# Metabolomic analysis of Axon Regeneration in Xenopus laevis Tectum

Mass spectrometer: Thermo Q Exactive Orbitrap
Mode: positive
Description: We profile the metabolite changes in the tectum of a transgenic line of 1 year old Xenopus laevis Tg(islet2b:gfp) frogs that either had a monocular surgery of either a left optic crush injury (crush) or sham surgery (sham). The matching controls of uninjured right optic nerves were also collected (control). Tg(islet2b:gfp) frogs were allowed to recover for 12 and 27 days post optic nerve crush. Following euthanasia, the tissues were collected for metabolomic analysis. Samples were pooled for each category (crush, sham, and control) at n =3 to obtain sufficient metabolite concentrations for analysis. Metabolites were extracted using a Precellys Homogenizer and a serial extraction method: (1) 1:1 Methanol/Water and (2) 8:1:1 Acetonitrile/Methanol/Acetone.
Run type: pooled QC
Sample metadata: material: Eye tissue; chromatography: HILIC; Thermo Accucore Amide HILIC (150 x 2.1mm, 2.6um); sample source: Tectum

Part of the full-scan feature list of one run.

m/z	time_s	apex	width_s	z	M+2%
191.1537	228	7.3e4	35	-	-
225.1590	228	5.7e4	35	-	-
157.1331	228	5.5e4	40	-	-
81.0464	229	1.0e5	10	-	-
132.0805	231	5.6e4	25	-	-
167.1538	232	3.2e5	4	-	-
520.3384	234	6.3e5	21	1	10
524.3695	234	5.7e5	19	-	-
570.3537	234	3.2e5	21	-	-
808.5815	234	2.0e5	14	-	-
546.3535	234	1.3e5	20	-	-
362.2523	234	5.8e4	22	-	-
572.3694	234	5.7e4	19	-	-
753.4694	235	9.2e5	20	2	-
775.4823	235	8.2e5	19	2	-
731.9579	235	6.5e5	23	2	-
798.4985	235	3.2e5	16	-	-
508.3744	235	1.1e5	16	-	-
798.9998	235	9.3e4	19	-	-
343.2943	235	8.8e4	28	-	-
518.3223	235	7.6e4	20	-	-
508.3381	236	1.6e5	20	-	-
523.6682	237	8.9e4	15	-	-
167.1538	238	4.3e5	4	-	-
538.3435	238	1.1e5	14	-	-
152.0562	239	2.8e5	19	-	-
525.3729	239	1.6e5	21	-	-
165.1382	239	6.2e4	44	-	-
95.0621	239	6.0e4	13	-	-
103.1312	240	1.5e6	30	1	-
146.1171	240	9.8e5	15	1	-
797.4954	240	9.6e5	14	2	-
86.0968	240	9.1e5	5	-	-
819.5083	240	7.2e5	13	2	-
841.5213	240	5.9e5	14	2	-
863.5343	240	4.3e5	17	2	-
537.6746	240	3.7e5	16	-	-
552.3500	240	3.5e5	16	3	-
143.1175	240	3.2e5	28	-	-
567.0254	240	3.1e5	21	3	-
88.1124	240	3.1e5	24	-	-
522.9995	240	2.8e5	26	3	-
468.3069	240	2.7e5	15	-	-
581.7007	240	2.4e5	26	3	-
492.3067	240	1.8e5	13	-	-
694.4200	240	1.5e5	10	-	-
127.0864	240	1.4e5	38	-	-
650.3936	240	1.2e5	16	2	-
754.9738	240	1.2e5	25	-	-
320.2882	240	1.1e5	12	-	-
776.9869	240	1.1e5	20	-	-
282.3146	240	1.1e5	8	-	-
345.3100	240	9.8e4	13	-	-
672.4066	240	9.6e4	16	-	-
312.2887	240	6.9e4	8	-	-
113.0709	240	6.6e4	37	-	-
294.2265	240	6.5e4	45	-	-
577.8666	240	5.8e4	10	-	-
197.1135	240	5.3e4	5	-	-
315.2631	241	1.1e5	19	-	-
716.9343	241	6.6e4	22	-	-
738.4457	243	7.3e4	12	2	-
269.0871	244	4.7e5	26	-	-
886.0490	244	2.6e5	21	1	-
167.1174	244	2.3e5	31	-	-
538.0092	244	2.1e5	18	-	-
182.1283	244	2.1e5	34	-	-
127.1228	244	1.5e5	58	-	-
582.3694	244	1.5e5	8	-	-
886.5504	244	1.3e5	22	-	-
611.7201	244	9.6e4	13	-	-
317.2788	244	9.0e4	28	-	-
493.6486	244	8.6e4	34	3	-
314.1447	244	8.1e4	13	-	-
166.1222	244	7.8e4	52	-	-
694.9213	244	6.8e4	21	-	-
198.1119	244	6.5e4	23	-	-
184.1439	244	6.4e4	35	-	-
469.3103	244	6.1e4	19	-	-
568.0285	244	6.1e4	16	-	-
508.9930	244	6.0e4	22	-	-
596.3763	245	1.7e5	21	-	-
611.3859	249	1.6e5	23	-	-
270.0904	249	7.2e4	26	-	-
640.4022	251	1.2e5	9	-	-
135.1139	252	1.8e5	10	-	-
159.1123	252	1.1e5	29	-	-
246.2055	253	1.2e6	26	1	-
195.0983	253	1.4e5	19	-	-
130.0972	253	1.2e5	42	-	-
554.3910	253	1.1e5	8	-	-
172.1690	253	9.0e4	28	-	-
317.1485	253	5.8e4	16	-	-
97.0762	254	1.2e6	42	1	-
86.0968	254	8.0e5	25	-	-
885.5473	254	3.0e5	20	-	-
85.0764	254	2.8e5	27	-	-
611.0515	254	2.3e5	19	-	-
929.5735	254	2.3e5	12	2	-
338.1484	254	2.2e5	22	-	-
907.5603	254	2.2e5	20	2	-
596.7105	254	2.1e5	19	-	-
625.7268	254	1.8e5	8	3	-
135.0146	254	1.8e5	17	-	-
99.0919	254	1.7e5	29	-	-
580.4064	254	1.3e5	7	-	-
352.1812	254	1.2e5	28	-	-
655.0773	254	1.2e5	18	-	-
572.2965	254	1.2e5	19	-	-
808.5806	254	1.2e5	10	-	-
952.0878	254	1.1e5	15	2	-
973.5989	254	1.1e5	12	2	-
597.0448	254	1.0e5	20	-	-
640.7366	254	1.0e5	26	-	-
552.3751	254	9.0e4	19	-	-
524.2965	254	8.8e4	24	-	-
114.1042	254	8.3e4	20	-	-
716.4326	254	8.1e4	10	-	-
73.0765	254	7.9e4	24	-	-
206.1745	254	7.7e4	29	-	-
790.6041	254	7.2e4	15	-	-
655.7465	254	6.6e4	8	-	-
268.1316	254	5.8e4	15	-	-
126.1105	254	5.7e4	76	-	-
178.1432	254	5.7e4	17	-	-
312.2885	254	5.5e4	9	-	-
752.5130	254	5.5e4	6	-	-
684.7626	254	5.5e4	7	-	-
83.0681	255	1.5e5	5	-	-
951.5863	257	1.2e5	23	-	-
204.1863	257	7.8e4	16	-	-
83.0562	259	1.9e5	5	-	-
170.1283	260	1.7e5	32	-	-
165.0251	260	1.3e5	14	-	-
655.4118	260	1.0e5	24	-	-
546.2807	260	7.7e4	25	-	-
214.1488	260	7.6e4	16	-	-
152.1066	260	6.9e4	44	-	-
439.3282	260	6.5e4	12	-	-
496.2653	260	6.5e4	19	-	-
197.1643	260	5.7e4	16	-	-
204.1839	260	5.6e4	19	-	-
818.6354	260	5.3e4	13	-	-
212.1517	261	1.9e5	18	-	-
126.0660	261	5.4e4	35	-	-
337.1451	262	9.7e5	22	-	-
117.1134	262	7.6e5	19	-	-
114.1107	262	6.6e5	32	-	-
296.2089	262	5.6e5	15	1	33
168.1126	262	4.5e5	27	-	-
168.1257	262	2.7e5	22	-	-
322.2399	262	2.2e5	18	-	-
160.1327	262	2.0e5	25	-	-
123.0915	262	1.6e5	24	-	-
224.1750	262	1.4e5	20	-	-
158.1171	262	1.3e5	38	-	-
295.1278	262	1.2e5	27	-	-
218.1856	262	1.1e5	22	-	-
183.1123	262	9.7e4	26	-	-
178.1221	262	9.3e4	42	-	-
312.2158	262	8.7e4	17	-	-
176.1389	262	8.6e4	10	-	-
180.1086	262	7.3e4	17	-	-
150.0769	262	6.6e4	5	-	-
119.1195	262	5.8e4	22	-	-
176.1276	262	5.5e4	18	-	-
368.4238	262	5.5e4	20	-	-
140.1178	262	5.5e4	19	-	-
211.1434	262	5.3e4	9	-	-
246.1692	263	1.3e5	16	-	-
179.1480	263	1.2e5	21	-	-
170.1227	263	1.0e5	20	-	-
157.1331	263	5.9e4	26	-	-
309.2454	263	5.4e4	60	-	-
167.1538	264	5.2e5	6	-	-
74.0605	264	2.3e5	29	-	-
86.0604	264	6.5e4	28	-	-
223.1726	264	6.3e4	82	-	-
427.2444	266	1.5e5	16	-	-
210.1271	266	8.6e4	13	-	-
115.0502	266	6.5e4	46	-	-
206.1015	267	1.8e5	8	-	-
220.2053	267	7.6e4	65	-	-
251.2038	267	7.0e4	53	-	-
108.0808	267	6.3e4	23	-	-
84.0578	268	6.2e5	88	-	-
446.2580	268	9.0e4	22	-	-
138.0910	268	8.0e4	38	-	-
300.2767	268	7.2e4	8	-	-
291.2155	268	6.5e4	52	-	-
565.3597	268	6.0e4	18	-	-
100.0871	269	1.1e6	22	1	-
129.1020	269	8.9e5	28	1	-
521.3335	269	5.9e5	13	1	30
139.0862	269	5.7e5	14	-	-
254.1589	269	5.6e5	20	1	-
485.3568	269	5.5e5	10	1	-
141.1018	269	3.8e5	40	-	-
131.0812	269	3.8e5	19	-	-
157.0967	269	2.6e5	21	-	-
237.0296	269	2.2e5	24	-	-
115.0865	269	2.2e5	24	-	-
225.0712	269	1.8e5	20	-	-
296.2421	269	1.7e5	48	-	-
236.1292	269	1.7e5	15	-	-
130.1224	269	1.6e5	25	-	-
441.3309	269	1.6e5	10	-	-
109.0761	269	1.6e5	24	-	-
135.0913	269	1.4e5	12	-	-
169.1330	269	1.4e5	19	-	-
254.1397	269	1.4e5	14	-	-
169.0966	269	1.3e5	21	-	-
171.1123	269	1.2e5	15	-	-
358.2058	269	1.1e5	24	-	-
402.2320	269	1.1e5	16	-	-
154.0849	269	1.1e5	15	-	-
529.3827	269	1.0e5	12	-	-
278.2316	269	9.4e4	37	-	-
150.0769	269	9.3e4	5	-	-
206.0769	269	9.2e4	14	-	-
125.0707	269	8.4e4	28	-	-
477.3076	269	7.9e4	16	-	-
412.2080	269	7.8e4	16	-	-
132.1380	269	7.7e4	20	-	-
314.1798	269	6.9e4	25	-	-
534.3104	269	6.6e4	10	-	-
808.5814	269	6.4e4	9	-	-
150.1121	269	6.2e4	18	-	-
223.1910	269	6.2e4	14	-	-
89.0713	269	6.1e4	14	-	-
174.1484	269	6.0e4	14	-	-
154.0971	269	5.3e4	25	-	-
196.0033	270	6.9e5	17	1	-
278.0662	270	3.7e5	5	2	-
178.1068	270	3.6e5	19	-	-
243.1821	270	2.2e5	7	-	-
585.3725	270	1.2e5	13	-	-
221.1691	270	1.2e5	7	-	-
165.0504	270	1.2e5	14	-	-
384.7707	270	1.0e5	14	-	-
200.9960	270	8.3e4	31	-	-
298.1850	270	6.6e4	26	-	-
168.0762	270	5.5e4	16	-	-
199.0006	271	1.8e5	39	-	-
212.9853	271	1.1e5	24	-	-
650.4367	271	9.4e4	8	-	-
284.2057	271	9.3e4	36	-	-
326.0732	271	7.6e4	17	-	-
208.0387	271	7.2e4	16	-	-
114.1032	271	6.4e4	20	-	-
499.3724	271	6.2e4	7	-	-
140.0013	271	6.2e4	17	-	-
276.2160	271	5.3e4	7	-	-
134.1172	272	4.0e5	20	-	-
146.0807	272	7.2e4	32	-	-
241.0487	273	1.2e6	28	-	-
205.0965	273	7.1e5	23	-	-
164.0913	273	1.9e5	23	-	-
240.1797	273	1.9e5	48	-	-
168.1225	273	1.5e5	55	-	-
176.0912	273	1.5e5	26	-	-
67.0296	273	1.4e5	42	-	-
490.2840	273	8.3e4	21	-	-
131.1176	273	6.2e4	52	-	-
308.1006	273	6.1e4	14	-	-
79.9901	274	5.3e5	14	-	-
134.0808	274	3.0e5	26	-	-
119.1444	274	7.3e4	26	-	-
99.0555	274	6.3e4	28	-	-
140.1066	274	5.7e4	20	-	-
138.0658	275	1.4e6	72	-	-
91.1135	275	1.1e6	23	-	-
90.0916	275	7.0e5	21	1	-
95.0242	275	6.1e5	68	-	-
167.1538	275	5.1e5	3	-	-
72.0813	275	3.6e5	21	-	-
96.0558	275	3.2e5	72	-	-
160.0963	275	2.5e5	28	-	-
80.0499	275	2.4e5	43	-	-
197.0002	275	2.3e5	4	-	-
84.0811	275	2.1e5	69	-	-
94.0654	275	1.9e5	22	-	-
79.0295	275	1.8e5	35	-	-
87.0556	275	1.7e5	40	-	-
98.0966	275	1.1e5	32	-	-
70.0656	275	8.3e4	27	-	-
89.0978	275	7.4e4	14	-	-
75.0939	275	5.8e4	23	-	-
181.0278	276	4.3e5	25	-	-
222.0543	276	3.7e5	22	-	-
286.2366	276	6.9e4	20	-	-
124.0755	277	2.2e5	18	-	-
196.1438	277	1.9e5	18	-	-
260.0432	277	1.5e5	23	-	-
242.0520	277	1.2e5	21	-	-
319.1352	277	7.7e4	17	-	-
217.1040	277	7.5e4	32	-	-
194.1282	277	6.7e4	12	-	-
150.0770	277	6.1e4	10	-	-
363.1610	277	5.6e4	9	-	-
224.1849	278	5.8e4	39	-	-
98.0432	279	1.7e5	53	-	-
101.0711	280	4.1e5	73	-	-
83.0681	280	1.1e5	29	-	-
323.2238	281	6.4e5	13	-	-
104.0773	281	1.7e5	7	-	-
302.1951	281	1.6e5	18	-	-
797.4945	281	7.9e4	5	-	-
108.0683	282	8.2e4	60	-	-
85.0400	282	7.4e4	64	-	-
207.1122	283	2.0e5	12	-	-
148.1327	283	2.0e5	10	-	-
256.0241	283	9.6e4	15	-	-
83.0808	283	8.0e4	17	-	-
106.0457	283	7.0e4	9	-	-
284.0978	283	5.9e4	13	-	-
148.1135	284	3.5e5	9	-	-
336.2731	284	1.0e5	21	-	-
147.1172	284	9.4e4	15	-	-
198.1361	284	6.6e4	15	-	-
87.7065	284	6.1e4	20	-	-
245.1797	285	3.1e5	15	-	-
167.0891	285	2.4e5	15	-	-
208.2094	285	1.3e5	6	-	-
789.3715	285	9.4e4	15	-	-
324.2270	285	8.1e4	13	-	-
87.7038	285	6.9e4	7	-	-
132.1380	285	5.2e4	7	-	-
208.1173	286	7.6e5	42	1	-
79.9901	286	7.2e5	10	-	-
136.1117	286	3.1e5	8	-	-
200.0224	286	2.2e5	27	-	-
238.1277	286	1.8e5	23	-	-
192.1224	286	1.2e5	31	-	-
190.1067	286	1.1e5	7	-	-
205.1428	286	1.0e5	52	-	-
200.1638	286	9.1e4	6	-	-
110.0713	286	7.4e4	30	-	-
136.0753	286	6.5e4	30	-	-
112.0505	286	6.5e4	23	-	-
164.1429	286	5.9e4	46	-	-
304.2471	286	5.8e4	49	-	-
180.1741	286	5.7e4	29	-	-
132.1016	288	9.3e5	7	-	-
222.1693	288	6.9e5	105	-	-
206.1016	288	2.5e5	7	-	-
197.0001	288	2.4e5	4	-	-
240.1433	288	1.2e5	23	-	-
151.0960	288	1.1e5	24	-	-
238.0265	288	9.8e4	10	-	-
103.5145	288	7.5e4	14	-	-
193.1429	288	7.2e4	60	-	-
305.1559	288	5.9e4	8	-	-
150.0909	288	5.9e4	27	-	-
87.7017	288	5.7e4	4	-	-
77.0714	289	1.5e5	16	-	-
114.0913	289	9.8e4	22	-	-
90.0916	290	8.3e5	28	1	-
227.0332	291	1.3e5	19	-	-
243.1827	292	9.9e5	7	1	-
253.2113	292	2.8e5	18	-	-
104.1041	293	9.9e5	5	-	-
87.7069	293	9.0e4	12	-	-
87.7096	293	9.0e4	4	-	-
145.9851	293	5.9e4	6	-	-
153.0847	293	5.6e4	18	-	-
251.2037	294	6.9e4	37	-	-
207.2061	295	1.1e6	15	-	-
104.0966	295	7.5e5	6	-	-
104.1352	295	6.4e5	4	-	-
104.1137	295	5.0e5	7	-	-
133.1050	295	2.5e5	22	-	-
120.0807	295	2.4e5	31	-	-
124.0966	295	2.3e5	55	-	-
104.0883	295	2.2e5	7	-	-
104.0846	295	1.9e5	7	-	-
104.0461	295	1.7e5	8	-	-
360.3612	295	1.7e5	7	-	-
104.1680	295	9.9e4	8	-	-
258.1692	295	9.0e4	10	-	-
220.1173	295	9.0e4	19	-	-
87.7067	295	8.4e4	28	-	-
164.1277	295	7.0e4	21	-	-
576.4085	295	6.2e4	10	-	-
350.3250	295	5.7e4	8	-	-
140.1429	295	5.6e4	9	-	-
294.2265	295	5.6e4	16	-	-
152.0814	296	7.2e5	51	-	-
122.0963	296	3.9e5	58	-	-
69.0452	296	3.1e5	9	-	-
82.0655	296	2.5e5	28	-	-
132.0805	296	1.8e5	6	-	-
168.0762	296	1.1e5	16	-	-
140.1066	296	8.2e4	14	-	-
151.0610	296	5.7e4	83	-	-
79.9901	297	8.2e5	8	-	-
210.1693	297	1.7e5	54	-	-
106.0527	297	7.9e4	24	-	-
110.0965	297	7.4e4	10	-	-
91.8624	297	5.5e4	22	-	-
